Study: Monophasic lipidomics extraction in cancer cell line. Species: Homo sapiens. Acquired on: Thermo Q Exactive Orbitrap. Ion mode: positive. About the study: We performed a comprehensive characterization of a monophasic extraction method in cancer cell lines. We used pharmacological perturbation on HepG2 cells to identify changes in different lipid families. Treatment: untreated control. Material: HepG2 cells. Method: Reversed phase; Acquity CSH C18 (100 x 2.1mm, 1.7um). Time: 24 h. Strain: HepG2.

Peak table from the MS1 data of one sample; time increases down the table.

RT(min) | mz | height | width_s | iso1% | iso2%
2.18 | 394.3533 | 3.1e5 | 39 | 21 | -
2.18 | 579.3901 | 2.6e5 | 8 | 39 | -
2.19 | 327.0085 | 4.2e5 | 364 | - | -
2.19 | 329.0055 | 4.0e5 | 366 | - | -
2.21 | 398.3633 | 5.1e5 | 11 | 27 | -
2.21 | 424.3638 | 4.0e5 | 303 | - | -
2.23 | 526.3149 | 6.0e5 | 9 | - | -
2.26 | 548.3721 | 3.2e5 | 12 | 31 | -
2.29 | 529.3580 | 4.8e5 | 9 | 33 | -
2.29 | 506.3616 | 2.3e5 | 15 | 34 | -
2.30 | 490.7999 | 4.4e5 | 244 | - | -
2.33 | 352.3215 | 3.9e5 | 10 | 25 | -
2.37 | 493.3774 | 4.0e5 | 7 | 27 | -
2.48 | 588.7776 | 2.6e5 | 264 | - | -
2.48 | 1048.8265 | 2.0e5 | 77 | 105 | -
2.49 | 411.8668 | 3.6e5 | 176 | - | -
2.50 | 708.7347 | 2.5e5 | 292 | - | -
2.50 | 468.8190 | 2.0e5 | 215 | - | -
2.52 | 512.7809 | 4.7e5 | 240 | - | -
2.52 | 392.8220 | 4.1e5 | 198 | - | -
2.52 | 433.3321 | 2.6e5 | 8 | 29 | -
2.53 | 332.9338 | 5.0e5 | 180 | - | -
2.55 | 370.8402 | 2.1e5 | 191 | - | -
2.56 | 1049.0773 | 2.6e5 | 77 | - | -
2.57 | 746.4853 | 8.7e5 | 9 | 48 | 13
2.57 | 291.9071 | 2.4e5 | 183 | - | -
2.59 | 524.3722 | 5.9e5 | 8 | 28 | -
2.65 | 610.7590 | 3.4e5 | 275 | - | -
2.74 | 675.4670 | 5.6e5 | 8 | - | -
2.74 | 482.3250 | 4.1e5 | 7 | 25 | -
2.76 | 674.4637 | 1.3e6 | 8 | - | -
2.76 | 436.3556 | 8.6e5 | 8 | 25 | 4
2.76 | 695.3930 | 3.0e5 | 8 | 43 | 15
2.78 | 428.3740 | 2.1e6 | 7 | 27 | 4
2.81 | 408.2936 | 7.7e5 | 8 | 28 | 5
2.84 | 686.7503 | 2.3e5 | 276 | - | -
2.87 | 326.3057 | 3.1e5 | 7 | 23 | -
2.88 | 401.3418 | 2.0e5 | 9 | 32 | -
2.90 | 454.3896 | 2.5e5 | 7 | 32 | -
2.93 | 383.3313 | 5.3e5 | 8 | - | -
2.93 | 269.2267 | 3.0e5 | 7 | 22 | -
2.94 | 430.3897 | 2.3e5 | 9 | - | -
2.95 | 550.3877 | 1.3e6 | 7 | 33 | 6
2.95 | 504.3066 | 7.5e5 | 7 | 26 | 5
3.01 | 400.3789 | 1.5e6 | 7 | 27 | 4
3.03 | 411.2899 | 6.2e5 | 6 | 30 | -
3.09 | 508.3409 | 3.9e5 | 7 | 28 | -
3.09 | 584.4737 | 2.4e5 | 67 | 33 | -
3.12 | 540.4475 | 3.0e5 | 128 | 35 | -
3.18 | 508.3770 | 1.6e6 | 7 | 29 | 5
3.20 | 585.2715 | 4.7e5 | 7 | 37 | -
3.21 | 496.4214 | 3.2e5 | 142 | - | -
3.22 | 554.1769 | 6.8e5 | 7 | 48 | 32
3.25 | 452.3953 | 2.8e5 | 121 | 33 | -
3.30 | 316.9614 | 2.7e5 | 275 | - | -
3.32 | 372.3477 | 4.1e5 | 7 | 24 | -
3.42 | 473.4322 | 2.4e5 | 7 | 29 | -
3.55 | 372.3477 | 3.1e5 | 7 | 25 | -
3.59 | 397.3106 | 6.2e5 | 7 | 30 | -
3.61 | 415.3212 | 4.3e6 | 7 | 30 | 5
3.66 | 473.4321 | 3.0e5 | 6 | 30 | -
3.71 | 297.9168 | 2.3e5 | 288 | - | -
3.77 | 373.9119 | 1.0e6 | 285 | - | -
3.84 | 328.3214 | 2.2e5 | 6 | 25 | -
3.88 | 474.3140 | 9.0e5 | 6 | 31 | 4
3.88 | 275.9350 | 2.4e5 | 286 | - | -
3.89 | 561.4189 | 1.1e6 | 6 | 36 | 7
3.89 | 575.4345 | 7.1e5 | 6 | 39 | 8
3.93 | 440.3527 | 2.4e5 | 6 | 38 | -
3.94 | 399.3262 | 2.8e6 | 6 | 31 | 4
3.98 | 552.4035 | 3.0e5 | 6 | 31 | -
4.05 | 367.3363 | 2.8e6 | 6 | 31 | -
4.05 | 369.3520 | 1.9e6 | 5 | 32 | 4
4.05 | 655.5452 | 1.7e6 | 6 | 45 | 10
4.05 | 669.5608 | 1.0e6 | 6 | 45 | 12
4.05 | 641.5295 | 1.0e6 | 6 | 43 | 9
4.05 | 511.2838 | 3.6e5 | 5 | 31 | -
4.05 | 631.2426 | 3.2e5 | 5 | 32 | -
4.05 | 683.5763 | 3.1e5 | 6 | 47 | 12
4.05 | 552.3104 | 2.1e5 | 5 | 34 | -
4.06 | 578.4189 | 2.2e5 | 6 | 37 | -
4.09 | 575.4793 | 6.0e5 | 8 | 38 | 9
4.25 | 310.3108 | 3.4e5 | 6 | 21 | -
4.26 | 584.4433 | 2.6e5 | 10 | - | -
4.35 | 628.1958 | 1.3e6 | 5 | 55 | 41
4.38 | 536.4085 | 6.4e5 | 6 | 30 | -
4.44 | 878.5792 | 8.5e5 | 4 | 56 | 18
4.50 | 430.8624 | 7.7e5 | 256 | - | -
4.50 | 550.8219 | 3.9e5 | 226 | - | -
4.50 | 648.7987 | 2.3e5 | 174 | - | -
4.50 | 768.7576 | 2.0e5 | 199 | - | -
4.53 | 538.4242 | 2.9e5 | 6 | 32 | -
4.53 | 365.3210 | 2.4e5 | 5 | 28 | 53
4.53 | 385.3468 | 8.4e5 | 5 | 28 | -
4.53 | 383.3312 | 3.4e5 | 7 | 28 | -
4.59 | 474.8262 | 1.1e6 | 251 | - | -
4.59 | 594.7855 | 6.3e5 | 252 | - | -
4.59 | 496.8071 | 5.5e5 | 184 | - | -
4.59 | 354.8671 | 5.4e5 | 260 | - | -
4.59 | 395.8938 | 5.1e5 | 271 | - | -
4.59 | 401.3415 | 4.2e5 | 4 | 29 | -
4.59 | 376.8490 | 3.4e5 | 231 | - | -
4.59 | 335.9924 | 3.2e5 | 263 | - | -
4.59 | 736.7281 | 2.6e5 | 133 | - | -
4.59 | 828.6940 | 2.3e5 | 300 | - | -
4.62 | 494.3607 | 6.8e5 | 5 | 31 | -
4.64 | 1002.6596 | 2.3e5 | 202 | - | -
4.65 | 429.2401 | 5.0e6 | 5 | 26 | 7
4.65 | 436.3418 | 3.7e6 | 5 | 29 | 4
4.65 | 450.3578 | 2.4e6 | 5 | 27 | 5
4.65 | 435.3216 | 2.3e6 | 5 | 29 | 4
4.65 | 464.3736 | 1.6e6 | 5 | 28 | 5
4.65 | 454.2926 | 1.2e6 | 4 | 33 | 5
4.65 | 691.4180 | 9.0e5 | 5 | 44 | 12
4.65 | 504.3429 | 7.8e5 | 5 | 32 | 14
4.65 | 798.5878 | 7.2e5 | 4 | 52 | 16
4.65 | 910.6994 | 3.3e5 | 199 | - | -
4.65 | 332.8849 | 3.2e5 | 282 | - | -
4.65 | 904.6838 | 2.6e5 | 238 | - | -
4.65 | 745.1440 | 2.1e5 | 4 | 34 | -
4.65 | 723.1615 | 2.0e5 | 5 | 33 | -
4.66 | 422.3263 | 1.2e6 | 5 | 28 | -
4.66 | 819.5170 | 4.4e5 | 4 | 63 | 18
4.66 | 806.7091 | 2.6e5 | 264 | - | -
4.66 | 1024.6431 | 2.4e5 | 241 | - | -
4.68 | 354.2853 | 1.4e6 | 382 | - | -
4.68 | 452.8444 | 1.3e6 | 261 | - | -
4.68 | 790.7398 | 4.1e5 | 203 | - | -
4.68 | 926.6683 | 2.7e5 | 264 | - | -
4.69 | 812.7226 | 4.2e5 | 231 | - | -
4.70 | 572.8037 | 8.0e5 | 255 | - | -
4.71 | 784.7233 | 2.3e5 | 238 | - | -
4.73 | 1038.6527 | 5.5e5 | 4 | 67 | 24
4.76 | 426.3946 | 2.2e5 | 165 | - | -
4.80 | 584.4431 | 1.0e6 | 9 | 41 | 11
4.80 | 490.4261 | 3.4e5 | 5 | 33 | -
4.81 | 448.3917 | 4.1e6 | 5 | 32 | 6
4.81 | 430.3806 | 3.6e6 | 5 | 33 | 5
4.82 | 535.4967 | 2.5e5 | 5 | 40 | -
4.83 | 429.3733 | 7.2e5 | 6 | - | -
4.86 | 1022.6591 | 3.3e5 | 7 | 68 | -
4.86 | 950.6359 | 2.5e5 | 4 | 56 | 23
4.94 | 368.4255 | 3.0e5 | 5 | 27 | -
4.95 | 670.7808 | 6.7e5 | 241 | - | -
4.95 | 888.7170 | 2.6e5 | 202 | - | -
4.95 | 966.6317 | 5.0e5 | 4 | 64 | 23
5.04 | 560.4237 | 3.0e5 | 6 | 39 | -
5.08 | 950.6365 | 4.3e5 | 7 | 65 | 24
5.08 | 748.5493 | 3.2e5 | 5 | 46 | 17
5.19 | 606.4509 | 2.4e5 | 5 | 35 | -
5.19 | 387.3628 | 3.7e5 | 5 | 32 | -
5.23 | 628.4989 | 2.4e5 | 59 | 40 | -
5.26 | 392.9427 | 4.7e5 | 252 | - | -
5.28 | 692.7628 | 5.3e5 | 241 | - | -
5.30 | 367.3364 | 8.2e5 | 5 | 31 | -
5.33 | 1141.6862 | 3.7e5 | 5 | 62 | 22
5.34 | 714.7462 | 3.4e5 | 248 | - | -
5.36 | 702.2145 | 1.6e6 | 4 | 66 | 50
5.40 | 647.5131 | 3.2e6 | 5 | 41 | 8
5.40 | 675.6770 | 1.3e6 | 3 | 51 | 12
5.40 | 546.4080 | 2.2e5 | 102 | - | -
5.40 | 321.3155 | 2.2e5 | 5 | 22 | -
5.43 | 884.5450 | 3.0e6 | 4 | 55 | 18
5.43 | 889.5000 | 1.5e6 | 4 | 59 | 20
5.43 | 385.2741 | 3.9e5 | 4 | 28 | -
5.43 | 911.4820 | 2.6e5 | 4 | 62 | 17
5.43 | 905.4736 | 2.1e5 | 4 | 66 | -
5.45 | 550.3933 | 2.0e5 | 5 | 37 | -
5.51 | 1011.6176 | 1.2e6 | 4 | 66 | 22
5.51 | 1027.5912 | 7.3e5 | 4 | 63 | 28
5.51 | 1076.7405 | 5.5e5 | 4 | 67 | 28
5.51 | 1090.7557 | 3.2e5 | 4 | 71 | 29
5.52 | 815.4842 | 5.7e5 | 4 | 49 | 14
5.52 | 930.5460 | 2.1e5 | 4 | 52 | -
5.53 | 810.5289 | 1.1e6 | 4 | 50 | 14
5.55 | 564.4397 | 3.0e5 | 5 | 35 | -
5.56 | 1004.6471 | 3.2e5 | 6 | 65 | -
5.57 | 673.5288 | 3.0e6 | 5 | 43 | 10
5.57 | 650.4767 | 9.0e5 | 5 | 41 | 9
5.60 | 748.5491 | 2.0e5 | 5 | 46 | 30
5.61 | 262.9072 | 1.2e6 | 294 | - | -
5.62 | 932.6823 | 2.4e5 | 198 | - | -
5.62 | 834.7060 | 2.3e5 | 198 | - | -
5.63 | 382.8662 | 1.4e6 | 255 | - | -
5.63 | 419.3161 | 6.3e5 | 63 | 30 | -
5.63 | 506.4212 | 2.7e5 | 56 | 35 | -
5.67 | 454.4261 | 6.1e5 | 93 | - | -
5.69 | 566.4557 | 8.9e5 | 5 | 35 | 7
5.70 | 541.5312 | 2.5e5 | 121 | - | -
5.72 | 698.7798 | 2.3e5 | 136 | - | -
5.73 | 480.8438 | 4.1e5 | 211 | - | -
5.73 | 914.5520 | 2.8e5 | 4 | 54 | 22
5.78 | 649.5288 | 9.1e5 | 5 | 39 | 10
5.78 | 955.5703 | 6.1e5 | 3 | 58 | 25
5.78 | 1004.7197 | 5.1e5 | 4 | 67 | 26
5.78 | 939.5964 | 4.3e5 | 3 | 66 | 21
5.78 | 1018.7355 | 3.0e5 | 4 | 72 | 25
5.78 | 862.5605 | 1.7e6 | 4 | 55 | 17
5.78 | 867.5157 | 9.7e5 | 4 | 55 | 18
5.79 | 522.3928 | 3.0e5 | 5 | 30 | -
5.82 | 1155.7018 | 3.1e5 | 4 | 67 | 25
5.82 | 414.9248 | 2.6e5 | 225 | - | -
5.83 | 932.6282 | 2.0e5 | 4 | 74 | -
5.84 | 898.5457 | 2.5e5 | 5 | 52 | 17
5.86 | 382.3237 | 3.7e5 | 4 | - | -
5.86 | 700.4922 | 2.1e5 | 10 | 41 | -
5.87 | 836.5449 | 4.3e5 | 10 | 50 | 15
5.88 | 841.5002 | 2.4e5 | 10 | 51 | 21
5.89 | 750.5647 | 2.1e5 | 4 | 44 | -
5.90 | 793.5000 | 2.6e5 | 4 | 39 | -
5.91 | 788.5452 | 3.1e5 | 4 | 48 | 16
5.93 | 622.7844 | 2.7e5 | 131 | - | -
5.94 | 661.5289 | 4.8e6 | 5 | 40 | 9
5.94 | 502.8254 | 4.1e5 | 135 | - | -
5.94 | 427.3785 | 6.4e5 | 62 | 28 | -
5.94 | 444.4051 | 4.0e5 | 62 | - | -
5.95 | 514.4836 | 4.4e5 | 53 | 36 | -
5.97 | 449.3609 | 2.4e5 | 34 | - | -
5.97 | 806.4981 | 2.3e5 | 5 | 71 | 25
6.00 | 360.8842 | 4.1e5 | 220 | - | -
6.00 | 886.5584 | 3.1e5 | 4 | 63 | 17
6.01 | 676.4921 | 1.5e6 | 11 | 40 | 10
6.01 | 726.5078 | 5.6e5 | 7 | 41 | -
6.03 | 458.8616 | 2.4e5 | 171 | - | -
6.04 | 776.5808 | 1.2e6 | 5 | 48 | 13
6.04 | 383.3312 | 8.2e5 | 4 | 28 | -
6.04 | 382.3237 | 3.9e5 | 4 | - | -
6.04 | 798.5650 | 2.5e5 | 9 | 51 | -
6.05 | 719.5708 | 7.2e5 | 4 | 47 | 11
6.05 | 774.5652 | 3.3e5 | 5 | 47 | -
6.05 | 824.5312 | 2.9e5 | 11 | 50 | 14
6.06 | 879.5007 | 4.0e5 | 4 | 52 | 19
6.06 | 597.4890 | 2.0e5 | 4 | 40 | -
6.07 | 874.5454 | 7.4e5 | 4 | 51 | 15
6.09 | 852.5551 | 5.6e5 | 4 | 54 | 17
6.10 | 664.4923 | 5.5e5 | 5 | 37 | 9
6.11 | 600.8028 | 5.6e5 | 205 | - | -
6.14 | 687.5444 | 5.4e5 | 6 | 41 | 10
6.16 | 840.5760 | 3.8e5 | 4 | 50 | 18
6.16 | 845.5309 | 2.4e5 | 4 | 57 | -
6.17 | 691.5392 | 7.0e5 | 5 | 39 | 10
6.18 | 752.5232 | 1.9e6 | 5 | 47 | -
6.26 | 736.5132 | 2.1e5 | 4 | 43 | -
6.29 | 776.2330 | 1.3e6 | 4 | 71 | 59
6.29 | 382.3232 | 1.7e6 | 5 | 31 | -
6.29 | 364.3126 | 1.4e6 | 5 | - | -
6.29 | 812.5443 | 8.5e5 | 4 | 47 | -
6.29 | 365.3195 | 6.6e5 | 5 | 29 | -
6.29 | 817.4997 | 5.6e5 | 4 | 50 | 21
6.29 | 608.4659 | 3.0e5 | 4 | 38 | -
6.31 | 1191.6986 | 3.6e6 | 4 | 69 | 25
6.31 | 716.5684 | 3.2e5 | 4 | - | -
6.31 | 878.6203 | 2.8e5 | 5 | 56 | -
6.31 | 1151.7057 | 2.5e5 | 4 | 65 | 29
6.31 | 303.2254 | 2.0e5 | 65 | - | -
6.32 | 850.5896 | 3.3e5 | 4 | 45 | 16
6.33 | 663.5440 | 6.0e5 | 4 | 40 | 7
6.33 | 700.4918 | 2.8e5 | 7 | 48 | -
6.33 | 717.5544 | 2.2e6 | 5 | 44 | 11
6.33 | 675.5441 | 2.0e6 | 5 | 39 | 10
6.33 | 828.5547 | 5.2e5 | 4 | 44 | 15
6.33 | 1161.6578 | 5.0e5 | 4 | 60 | 25
6.33 | 832.5136 | 3.4e5 | 12 | 69 | 26
6.37 | 263.2695 | 2.4e5 | 123 | - | -
6.37 | 855.4994 | 2.3e5 | 8 | 50 | -
6.39 | 850.5448 | 3.5e5 | 7 | 51 | -
6.41 | 710.4761 | 5.1e5 | 4 | 44 | 13
6.41 | 738.5289 | 3.5e5 | 5 | 41 | -
6.41 | 743.4837 | 3.1e5 | 5 | 42 | -
6.42 | 843.5151 | 5.0e6 | 6 | 52 | 16
6.42 | 750.5647 | 1.2e6 | 5 | 45 | 12
6.42 | 339.2895 | 1.0e6 | 7 | 24 | -
6.42 | 782.4973 | 1.0e6 | 6 | 50 | 14
6.42 | 821.5337 | 1.0e6 | 6 | 48 | 14
6.42 | 900.5601 | 8.0e5 | 11 | 57 | -
6.42 | 385.2739 | 7.4e5 | 6 | 28 | -
6.42 | 859.4889 | 5.9e5 | 6 | 51 | 20
6.42 | 908.6379 | 5.9e5 | 8 | 60 | 17
6.42 | 854.5696 | 5.2e5 | 5 | 57 | 19
6.42 | 905.5156 | 3.9e5 | 10 | 54 | 15
6.42 | 963.4739 | 3.7e5 | 6 | 52 | 17
6.42 | 985.4560 | 3.6e5 | 6 | 54 | 20
6.42 | 804.4795 | 2.2e5 | 5 | 44 | -
6.43 | 865.4970 | 6.9e5 | 6 | 53 | 21
6.43 | 922.6539 | 4.1e5 | 7 | 55 | 19
6.43 | 803.5220 | 3.6e5 | 8 | 42 | 17
6.44 | 732.4825 | 4.8e5 | 9 | 41 | 12
6.45 | 380.2799 | 6.9e5 | 133 | - | -
6.45 | 447.3469 | 2.6e5 | 61 | - | -
6.46 | 702.5065 | 3.3e6 | 6 | 45 | -
6.48 | 828.5537 | 1.3e6 | 4 | 57 | -
6.48 | 1035.4181 | 3.8e5 | 5 | 41 | -
6.48 | 713.4966 | 2.4e5 | 5 | - | -
6.48 | 878.5690 | 3.8e6 | 4 | 58 | 16
6.48 | 878.6191 | 3.2e6 | 4 | 48 | 15
6.48 | 697.5244 | 2.6e6 | 5 | 45 | 11
6.48 | 1002.5398 | 1.5e6 | 4 | 51 | 21
6.48 | 900.6010 | 1.4e6 | 4 | 52 | 14
6.48 | 980.5586 | 7.6e5 | 4 | 56 | 23
6.48 | 860.6071 | 5.7e5 | 4 | 58 | -
6.48 | 817.4844 | 5.4e5 | 5 | 39 | -
6.48 | 915.4615 | 5.1e5 | 4 | 38 | -
6.48 | 1122.4982 | 4.8e5 | 4 | 51 | 20
6.48 | 909.4450 | 3.6e5 | 5 | 37 | -
6.48 | 1007.4221 | 3.6e5 | 4 | 42 | -
6.48 | 536.5022 | 3.4e5 | 4 | 33 | -
6.48 | 1029.4044 | 2.8e5 | 5 | 45 | -
6.48 | 1127.3807 | 2.6e5 | 5 | 36 | -
6.48 | 940.5645 | 2.4e5 | 4 | 58 | -
6.48 | 1116.4827 | 2.4e5 | 4 | 69 | -
6.49 | 958.5763 | 5.0e6 | 4 | 51 | 20
6.49 | 429.3726 | 4.4e6 | 5 | 34 | 6
6.49 | 795.5022 | 1.7e6 | 5 | 39 | 10
6.49 | 1013.4368 | 4.4e5 | 5 | 58 | -
6.49 | 448.3909 | 4.2e5 | 5 | 32 | -
6.49 | 492.4772 | 3.9e5 | 7 | 40 | -
6.49 | 1094.4995 | 2.7e5 | 5 | 57 | -
6.49 | 535.4964 | 2.0e5 | 4 | - | -
6.51 | 462.3611 | 2.9e5 | 25 | 30 | -
6.53 | 808.5122 | 1.2e6 | 8 | 52 | -
6.53 | 366.3730 | 2.5e5 | 5 | - | -
6.54 | 1153.7212 | 3.6e6 | 4 | 65 | 24
6.54 | 1175.7027 | 1.5e6 | 4 | 67 | 24
6.54 | 888.5598 | 3.7e5 | 6 | 56 | 17
6.54 | 700.5710 | 2.7e5 | 4 | 48 | -
6.54 | 830.4941 | 2.6e5 | 9 | 52 | -
6.54 | 1197.6845 | 2.2e5 | 4 | 51 | -
6.55 | 736.4910 | 5.9e6 | 5 | 46 | 12
6.55 | 722.5328 | 1.1e6 | 4 | - | -
6.55 | 747.5159 | 7.9e5 | 7 | 44 | 12
6.55 | 758.4723 | 6.7e5 | 5 | 50 | 12
6.55 | 311.2579 | 5.6e5 | 7 | 22 | -
6.55 | 785.4732 | 2.3e5 | 5 | 32 | -
6.55 | 693.5528 | 2.2e5 | 4 | 46 | -
6.55 | 848.6374 | 2.1e5 | 8 | 52 | -
6.56 | 764.5435 | 2.5e6 | 7 | 48 | -
6.56 | 769.4988 | 1.9e6 | 6 | 47 | 12
6.56 | 878.4320 | 2.4e5 | 5 | 46 | -
6.56 | 791.4816 | 2.7e5 | 6 | 42 | -
6.57 | 686.4742 | 3.0e5 | 5 | 42 | -
6.58 | 834.5915 | 9.6e5 | 4 | 47 | 14
6.58 | 856.5751 | 4.8e5 | 4 | 55 | 16
6.58 | 776.5785 | 3.6e5 | 8 | 56 | -
6.58 | 265.1435 | 2.9e5 | 169 | - | -
6.59 | 800.5186 | 2.8e5 | 4 | 49 | -
6.59 | 869.5308 | 2.6e5 | 5 | 46 | -
6.59 | 750.5044 | 2.4e5 | 4 | 45 | -
6.60 | 864.5750 | 4.3e5 | 5 | 51 | 24
6.61 | 700.4875 | 2.7e6 | 4 | 42 | -
6.61 | 690.5055 | 1.2e6 | 5 | 34 | 10
6.61 | 820.4473 | 1.0e6 | 4 | 38 | 10
6.61 | 1038.3822 | 4.9e5 | 4 | 41 | -
6.61 | 918.4236 | 4.6e5 | 4 | 39 | -
6.61 | 1010.3838 | 4.2e5 | 4 | 49 | -
6.61 | 716.4612 | 4.1e5 | 4 | 33 | -
6.61 | 1130.3427 | 2.4e5 | 4 | 51 | -
6.61 | 912.4063 | 2.2e5 | 4 | - | -
6.62 | 798.4647 | 2.3e6 | 4 | 40 | 13
6.62 | 1032.3657 | 3.0e5 | 4 | 43 | -
6.62 | 1016.4004 | 3.0e5 | 4 | 53 | -
6.64 | 750.5637 | 1.8e6 | 4 | 42 | 12
6.64 | 984.5946 | 2.1e5 | 4 | 48 | -
6.65 | 702.5101 | 4.0e5 | 5 | - | -
6.65 | 877.4792 | 3.6e5 | 4 | 55 | -
6.65 | 941.4755 | 2.1e5 | 5 | 58 | 83
6.65 | 1039.4525 | 2.1e5 | 5 | 56 | 45
6.66 | 850.5434 | 4.0e6 | 4 | 50 | 14
6.66 | 623.5033 | 3.8e6 | 4 | 45 | 9
6.66 | 883.5321 | 2.4e6 | 4 | 53 | 16
6.66 | 855.4986 | 1.9e6 | 4 | 45 | 14
6.66 | 723.5401 | 1.6e6 | 5 | 41 | 11
6.66 | 573.4875 | 1.6e6 | 4 | 37 | 10
6.66 | 927.4958 | 1.5e6 | 4 | 51 | 16
6.66 | 1171.7303 | 1.1e6 | 5 | 69 | 22
6.66 | 833.5163 | 1.0e6 | 4 | 49 | 18
6.66 | 821.5172 | 8.1e5 | 5 | 40 | 12
6.66 | 1047.4545 | 7.4e5 | 4 | 48 | 19
6.66 | 800.5803 | 4.1e5 | 5 | 47 | -
6.66 | 834.6221 | 3.6e5 | 6 | 51 | -
6.66 | 1193.7119 | 3.4e5 | 4 | 72 | 25
6.66 | 843.5004 | 2.7e5 | 4 | - | -
6.66 | 338.2328 | 2.4e5 | 124 | - | -
6.66 | 518.4928 | 2.3e5 | 6 | 49 | -
6.66 | 1117.4364 | 2.1e5 | 4 | 58 | -
6.66 | 688.5391 | 2.1e5 | 4 | 45 | -
6.67 | 766.5364 | 1.3e6 | 5 | 52 | -
6.67 | 921.4878 | 7.5e5 | 4 | 53 | 20
6.67 | 1025.4732 | 5.2e5 | 4 | 52 | 17
6.69 | 366.2641 | 1.9e6 | 172 | - | -
6.70 | 748.5479 | 2.7e6 | 5 | 47 | -
6.70 | 858.5288 | 3.2e5 | 5 | - | -
6.70 | 924.5136 | 2.5e5 | 6 | 52 | -
6.70 | 732.4812 | 2.3e5 | 7 | - | -
6.71 | 862.6235 | 3.2e6 | 5 | 55 | 16
6.71 | 884.6052 | 1.4e6 | 4 | 54 | 18
6.71 | 986.5439 | 1.3e6 | 4 | 60 | 20
6.71 | 964.5628 | 9.2e5 | 4 | 52 | 18
6.71 | 836.5210 | 7.0e5 | 4 | 54 | -
6.71 | 776.5178 | 5.3e5 | 5 | 57 | -
6.71 | 844.6133 | 4.9e5 | 5 | 55 | -
